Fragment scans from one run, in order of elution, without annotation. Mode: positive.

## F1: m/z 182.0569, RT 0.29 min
m_z = { 182.054, 136.074, 100.110, 109.026, 161.020, 135.034, 124.046, 180.044 };
relInt = { 10000, 3530, 829, 735, 569, 521, 498, 308 };

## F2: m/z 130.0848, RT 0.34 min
m_z = { 130.084, 84.078, 84.041, 83.934 };
relInt = { 10000, 3325, 2406, 568 };

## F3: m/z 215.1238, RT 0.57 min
m_z = { 215.126, 176.049, 197.073, 181.131, 139.035, 182.921, 194.082, 189.000 };
relInt = { 10000, 1333, 1260, 1148, 1111, 1074, 741, 555 };

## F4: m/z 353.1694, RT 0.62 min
m_z = { 353.174, 160.074, 322.133, 310.127, 191.113, 134.091, 242.046, 192.116, 256.032, 288.268, 214.133, 188.934, 202.082, 208.969 };
relInt = { 10000, 4275, 2252, 1680, 1488, 1375, 1298, 1183, 1145, 1107, 954, 916, 878, 878 };

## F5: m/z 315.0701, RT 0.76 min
m_z = { 105.033, 149.057, 123.041, 101.021, 277.986, 131.000, 229.075, 315.075, 106.036, 298.066, 199.127, 313.199, 177.056, 209.121 };
relInt = { 10000, 2698, 2007, 1661, 1211, 1177, 1177, 1142, 1107, 1107, 1072, 1038, 1003, 1003 };

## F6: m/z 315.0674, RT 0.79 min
m_z = { 105.033, 149.060, 123.041, 199.041, 216.964, 121.060, 148.944, 251.089, 167.049, 157.045, 190.959, 301.057, 75.042, 184.876 };
relInt = { 10000, 2639, 2573, 1287, 1188, 1023, 924, 891, 825, 759, 759, 759, 726, 726 };

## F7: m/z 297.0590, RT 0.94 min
m_z = { 105.032, 106.037, 227.884, 127.038, 241.009, 158.909, 187.141, 205.007, 163.068, 171.031, 229.951, 283.042, 173.011, 289.080 };
relInt = { 10000, 1257, 912, 849, 849, 818, 786, 786, 755, 755, 755, 755, 723, 723 };

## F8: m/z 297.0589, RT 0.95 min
m_z = { 105.033, 106.031, 177.052, 286.038, 230.990, 148.952, 250.067, 242.875, 188.878, 206.025, 99.078, 240.954, 115.954, 136.071 };
relInt = { 10000, 1483, 1262, 1262, 1010, 915, 915, 883, 789, 789, 726, 726, 694, 694 };

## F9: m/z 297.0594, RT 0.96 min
m_z = { 105.032, 268.948, 106.032, 149.048, 281.178, 170.021, 214.918, 286.997, 193.140, 181.015, 230.902, 173.043, 189.086, 237.041 };
relInt = { 10000, 2673, 2500, 1768, 1594, 1466, 1337, 1207, 1164, 1121, 1121, 1078, 1078, 1078 };

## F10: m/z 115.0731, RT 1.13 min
m_z = { 115.071, 97.063, 90.947, 74.974, 108.957 };
relInt = { 10000, 4944, 2151, 1094, 679 };

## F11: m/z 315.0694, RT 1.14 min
m_z = { 105.032, 123.040, 129.028, 101.022, 315.065, 99.043, 184.160, 253.085, 266.998, 107.040, 149.052, 106.037, 147.026, 105.053 };
relInt = { 10000, 1019, 1019, 853, 853, 663, 663, 640, 616, 592, 592, 521, 498, 474 };

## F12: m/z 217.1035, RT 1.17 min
m_z = { 217.105, 105.031, 116.985, 193.003, 149.978, 158.990 };
relInt = { 10000, 1621, 667, 414, 342, 198 };

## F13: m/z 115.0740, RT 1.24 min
m_z = { 115.074, 97.063, 91.946 };
relInt = { 10000, 5845, 504 };

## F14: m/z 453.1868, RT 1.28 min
m_z = { 453.185, 160.073, 110.981, 451.040, 105.034, 269.040, 297.790, 410.012, 256.999, 236.001, 289.080, 311.055, 338.051, 409.469 };
relInt = { 10000, 4045, 1335, 1221, 1183, 1107, 1107, 1069, 1030, 992, 992, 954, 954, 954 };

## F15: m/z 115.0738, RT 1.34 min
m_z = { 115.072, 97.063, 98.067, 90.946 };
relInt = { 10000, 2983, 1754, 1118 };

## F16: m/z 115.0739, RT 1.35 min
m_z = { 115.073, 97.063, 108.955, 90.947 };
relInt = { 10000, 7192, 623, 557 };

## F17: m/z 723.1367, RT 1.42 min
m_z = { 409.074, 177.053, 337.052, 410.078, 233.025, 411.108, 174.967, 376.102, 305.009, 403.140, 178.058, 199.038, 149.059, 301.039 };
relInt = { 10000, 5806, 2517, 2063, 1678, 1259, 1224, 1119, 1084, 1084, 1014, 1014, 979, 979 };

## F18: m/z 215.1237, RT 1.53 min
m_z = { 215.124, 105.035, 124.001 };
relInt = { 10000, 1115, 871 };

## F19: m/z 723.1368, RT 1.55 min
m_z = { 409.073, 177.052, 227.155, 233.023, 410.084, 337.053, 339.062, 199.036, 407.147, 118.035, 409.157, 567.596, 538.981, 117.031 };
relInt = { 10000, 9072, 2222, 2130, 1991, 1945, 1759, 1620, 1482, 1343, 1343, 1343, 1296, 1250 };

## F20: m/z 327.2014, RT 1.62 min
m_z = { 89.056, 105.033, 133.085, 327.204, 177.112, 177.036, 179.996, 264.960, 319.059, 147.045, 315.176, 223.797, 179.037, 187.028 };
relInt = { 10000, 8599, 6948, 5000, 4451, 2100, 2050, 1851, 1700, 1600, 1550, 1450, 1400, 1400 };

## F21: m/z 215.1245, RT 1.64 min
m_z = { 215.124, 150.994, 189.118 };
relInt = { 10000, 911, 478 };

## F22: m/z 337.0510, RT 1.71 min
m_z = { 337.051, 177.052, 215.010, 178.093, 134.088, 230.962, 249.100, 255.116, 209.072, 231.076, 272.053, 131.030, 274.117, 283.014 };
relInt = { 10000, 2303, 1545, 1487, 1166, 991, 845, 816, 758, 758, 758, 699, 699, 699 };

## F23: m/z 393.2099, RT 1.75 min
m_z = { 393.209, 215.035, 339.023, 371.034, 302.851, 377.095, 276.107, 293.082, 219.050, 378.053, 391.204, 177.029, 142.048 };
relInt = { 10000, 975, 581, 477, 457, 457, 436, 415, 394, 394, 394, 374, 249 };

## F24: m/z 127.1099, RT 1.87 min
m_z = { 127.110, 109.100, 81.066, 83.085 };
relInt = { 10000, 7324, 1339, 456 };

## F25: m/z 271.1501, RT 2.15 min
m_z = { 229.081, 247.091, 145.114, 220.031, 196.144, 177.020, 253.144, 191.065, 241.749 };
relInt = { 10000, 9768, 5579, 5348, 4652, 3953, 3721, 3487, 3255 };

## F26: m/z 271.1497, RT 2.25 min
m_z = { 271.149, 247.084, 229.070, 174.071, 149.039, 192.106, 187.030, 237.112, 134.055, 243.073 };
relInt = { 10000, 1255, 473, 418, 400, 382, 309, 309, 291, 255 };

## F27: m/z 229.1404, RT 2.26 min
m_z = { 229.139, 84.955, 159.972, 161.021, 175.053, 97.026, 186.996, 186.956, 128.946, 163.929 };
relInt = { 10000, 1011, 975, 975, 903, 830, 614, 578, 541, 397 };

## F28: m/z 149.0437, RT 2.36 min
m_z = { 149.045, 133.011, 146.070, 145.040, 75.024, 135.009, 89.035 };
relInt = { 10000, 3545, 3364, 2363, 1818, 1637, 1455 };

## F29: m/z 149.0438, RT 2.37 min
m_z = { 149.046, 133.011, 105.034 };
relInt = { 10000, 6279, 4546 };

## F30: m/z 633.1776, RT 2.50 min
m_z = { 633.184, 303.091, 630.655, 377.060, 331.102, 131.042, 387.045, 505.111, 385.110, 129.051, 268.055, 300.015, 338.027, 85.022 };
relInt = { 10000, 1547, 1259, 1151, 1115, 1079, 971, 935, 899, 863, 863, 863, 863, 828 };

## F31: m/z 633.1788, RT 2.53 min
m_z = { 633.184, 303.085, 630.170, 271.056, 476.111, 299.980, 509.110, 450.145, 330.097, 434.104, 231.154, 331.082, 630.672, 259.018 };
relInt = { 10000, 1692, 1641, 1359, 1230, 1025, 974, 923, 795, 743, 692, 667, 667, 641 };

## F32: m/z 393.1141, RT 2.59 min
m_z = { 393.116, 349.132, 343.090, 157.079, 391.221, 88.012, 249.003, 287.170, 193.120, 303.078, 366.085, 189.038, 201.090, 250.962 };
relInt = { 10000, 2092, 1064, 922, 922, 851, 851, 815, 780, 745, 709, 674, 638, 638 };

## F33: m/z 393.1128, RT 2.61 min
m_z = { 393.113, 349.134, 127.039, 350.126, 254.154, 249.053, 244.954, 144.073, 149.021, 270.112, 357.085, 289.136, 331.110, 149.080 };
relInt = { 10000, 2468, 1044, 1013, 886, 854, 791, 759, 759, 728, 696, 601, 601, 506 };

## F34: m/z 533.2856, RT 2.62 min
m_z = { 533.286, 177.051, 413.146, 160.076, 121.099, 205.138, 142.062, 338.104, 531.503, 191.013, 305.087, 256.285, 174.131, 322.157 };
relInt = { 10000, 1091, 870, 812, 626, 626, 441, 394, 394, 383, 383, 359, 348, 348 };

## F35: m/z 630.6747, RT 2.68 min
m_z = { 303.085, 301.070, 304.087, 449.136, 317.067, 476.123, 341.030, 325.059, 219.026, 611.190, 319.072, 446.100, 480.140, 318.068 };
relInt = { 10000, 2791, 2296, 2239, 2209, 1686, 1366, 1309, 1279, 1192, 1105, 1047, 1047, 1017 };

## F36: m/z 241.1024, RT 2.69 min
m_z = { 241.102, 158.995, 149.069, 117.088, 155.073, 156.051, 117.067, 217.103, 229.090, 214.071, 204.016, 163.040, 201.024, 107.086 };
relInt = { 10000, 1583, 1459, 1250, 1250, 1166, 1083, 1083, 1042, 1000, 917, 875, 875, 750 };

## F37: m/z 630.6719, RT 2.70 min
m_z = { 303.085, 177.055, 476.107, 305.094, 395.057, 153.011, 449.152, 301.063, 326.006, 188.995, 261.076, 304.089, 475.092, 85.027 };
relInt = { 10000, 3596, 3315, 1582, 1353, 1276, 1276, 1199, 1097, 1071, 1071, 1046, 1046, 1021 };

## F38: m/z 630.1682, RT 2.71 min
m_z = { 303.083, 177.052, 465.133, 153.016, 630.165, 476.109, 147.061, 285.072, 395.061, 522.102, 483.111, 332.106, 317.057, 377.051 };
relInt = { 10000, 4050, 3066, 2976, 2576, 2178, 1841, 1687, 1626, 1503, 1472, 1411, 1320, 1288 };

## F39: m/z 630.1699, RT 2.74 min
m_z = { 303.087, 476.111, 153.018, 301.069, 331.096, 465.130, 85.027, 304.095, 449.138, 177.055, 251.019, 147.063, 151.072, 377.052 };
relInt = { 10000, 1802, 1398, 1273, 1273, 1273, 1211, 1056, 978, 885, 839, 714, 699, 699 };

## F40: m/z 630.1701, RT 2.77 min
m_z = { 303.083, 304.089, 476.112, 630.164, 359.035, 449.142, 377.058, 153.019, 177.053, 341.029, 219.013, 395.060, 344.023, 360.045 };
relInt = { 10000, 3364, 3010, 2671, 2393, 2361, 2314, 1960, 1652, 1404, 1296, 1157, 1127, 1111 };

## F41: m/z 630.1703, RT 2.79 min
m_z = { 303.087, 476.114, 377.055, 304.087, 153.011, 465.137, 331.106, 449.146, 85.025, 171.024, 395.062, 359.042, 129.053, 177.034 };
relInt = { 10000, 3071, 1901, 1686, 1676, 1407, 1396, 1354, 1085, 923, 848, 827, 816, 731 };

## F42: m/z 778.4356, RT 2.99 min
m_z = { 778.431, 690.359, 185.102, 351.221, 306.178, 649.336, 432.017, 681.400, 495.595, 340.018, 340.159, 208.098, 213.148, 395.219 };
relInt = { 10000, 885, 765, 765, 664, 664, 644, 624, 583, 543, 543, 523, 523, 523 };

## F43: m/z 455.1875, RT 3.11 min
m_z = { 455.187, 369.155, 370.155, 231.064, 246.144, 149.094, 175.148, 385.169, 165.125, 371.146, 201.003, 188.998, 281.044, 437.180 };
relInt = { 10000, 5796, 815, 634, 634, 616, 598, 598, 580, 580, 562, 526, 507, 489 };

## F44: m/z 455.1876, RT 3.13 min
m_z = { 455.188, 369.152, 229.145, 370.158, 245.165, 241.078, 177.057, 337.030, 368.983, 145.046, 168.118, 340.090, 452.229, 384.141 };
relInt = { 10000, 2896, 480, 480, 310, 271, 263, 248, 240, 232, 224, 224, 224, 217 };

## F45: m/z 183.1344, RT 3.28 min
m_z = { 183.133, 113.963, 159.970, 141.957, 108.958, 114.954, 122.100, 90.946, 127.000, 123.077, 143.049, 88.918, 89.934, 100.944 };
relInt = { 10000, 4133, 3157, 1956, 1155, 1067, 1022, 978, 978, 933, 889, 845, 800, 800 };

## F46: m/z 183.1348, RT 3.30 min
m_z = { 183.135, 159.966, 162.005, 141.956, 113.962, 144.041 };
relInt = { 10000, 1453, 854, 741, 712, 484 };

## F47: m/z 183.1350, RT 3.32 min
m_z = { 183.134, 159.970, 90.947, 167.106, 141.941, 120.951, 165.095, 179.063, 109.061, 122.905 };
relInt = { 10000, 2466, 1136, 914, 665, 609, 609, 582, 499, 388 };

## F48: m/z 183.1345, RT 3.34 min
m_z = { 183.135, 141.959, 165.100, 143.086, 165.126, 142.963, 156.135, 159.969, 161.993, 148.962 };
relInt = { 10000, 1753, 1036, 916, 837, 757, 717, 677, 598, 438 };

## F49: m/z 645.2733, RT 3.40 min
m_z = { 645.279, 483.227, 257.130, 642.276, 204.070, 95.050, 577.268, 600.302, 492.583, 555.547, 131.078, 267.181, 524.169, 643.240 };
relInt = { 10000, 1803, 1014, 817, 760, 732, 704, 704, 676, 676, 620, 620, 620, 620 };

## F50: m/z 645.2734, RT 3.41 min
m_z = { 645.269, 483.207, 204.061, 254.044, 477.138, 175.076, 325.205, 365.093, 347.101, 461.100, 498.084, 177.038, 215.038, 513.097 };
relInt = { 10000, 1912, 1088, 1088, 1030, 912, 912, 883, 794, 794, 794, 765, 735, 735 };

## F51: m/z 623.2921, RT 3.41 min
m_z = { 281.173, 282.177, 207.136, 280.928, 207.033, 286.109, 452.543, 214.997, 269.928, 288.939, 225.860, 244.885, 375.108, 563.274 };
relInt = { 10000, 2625, 1357, 974, 914, 826, 797, 767, 767, 767, 737, 737, 708, 679 };

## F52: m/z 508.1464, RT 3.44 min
m_z = { 345.095, 177.052, 312.067, 330.074, 346.093, 93.069, 486.135, 392.138, 455.125, 337.053, 462.197, 471.505, 145.028, 256.073 };
relInt = { 10000, 4902, 1302, 756, 630, 518, 518, 490, 476, 448, 448, 448, 406, 406 };

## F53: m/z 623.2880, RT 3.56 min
m_z = { 281.171, 207.134, 171.114, 182.937, 621.197, 93.071, 141.087, 121.100, 148.110, 191.139, 86.056, 300.190, 408.219, 181.062 };
relInt = { 10000, 1769, 1479, 1190, 1190, 1125, 1093, 1061, 1061, 1029, 933, 900, 900, 836 };

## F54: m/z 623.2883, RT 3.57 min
m_z = { 281.173, 299.184, 163.058, 207.135, 282.180, 93.069, 145.045, 300.194, 621.209, 424.149, 605.262, 620.211, 225.113, 282.081 };
relInt = { 10000, 6040, 1688, 1450, 1385, 1061, 757, 757, 714, 693, 627, 606, 584, 584 };

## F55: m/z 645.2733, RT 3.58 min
m_z = { 645.272, 331.120, 483.224, 177.049, 336.845, 379.666, 199.034, 249.033, 345.088, 371.110, 468.127, 512.332, 137.048, 333.170 };
relInt = { 10000, 1260, 1179, 1138, 1016, 1016, 975, 975, 975, 935, 935, 935, 894, 894 };

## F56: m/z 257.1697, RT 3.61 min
m_z = { 257.170, 106.998, 84.958, 186.017, 233.097, 188.999, 132.955 };
relInt = { 10000, 1082, 995, 823, 823, 649, 563 };

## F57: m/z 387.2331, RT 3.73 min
m_z = { 387.235, 199.049, 344.046, 283.092, 301.027, 369.084, 93.085, 159.056, 355.178, 143.093, 116.078, 176.134, 285.104, 303.019 };
relInt = { 10000, 420, 408, 348, 348, 348, 336, 336, 300, 276, 252, 252, 216, 204 };

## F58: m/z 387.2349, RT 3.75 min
m_z = { 387.233, 265.865, 277.080, 193.076, 217.981, 287.075, 297.160, 318.032, 211.059, 349.241, 232.129, 367.253, 286.858, 294.115 };
relInt = { 10000, 513, 385, 372, 320, 320, 308, 308, 295, 256, 231, 231, 218, 218 };

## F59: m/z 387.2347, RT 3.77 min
m_z = { 387.235, 317.064, 159.123, 331.192, 319.079, 369.120, 178.063, 304.897, 257.192, 80.054, 213.141, 125.093, 199.131, 385.258 };
relInt = { 10000, 650, 600, 600, 575, 475, 450, 450, 425, 400, 375, 350, 350, 325 };

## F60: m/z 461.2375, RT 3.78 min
m_z = { 281.170, 147.036, 83.084, 147.111, 436.159, 453.098, 274.068, 220.261, 419.236, 121.101, 441.216, 282.172, 177.045, 440.923 };
relInt = { 10000, 1179, 1141, 989, 950, 950, 912, 837, 837, 798, 760, 684, 646, 608 };

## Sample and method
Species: Citrus sinensis
MS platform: maXis 4G
Extract: ethanol
Material: leaf
Strain: Valencia orange
Dataset: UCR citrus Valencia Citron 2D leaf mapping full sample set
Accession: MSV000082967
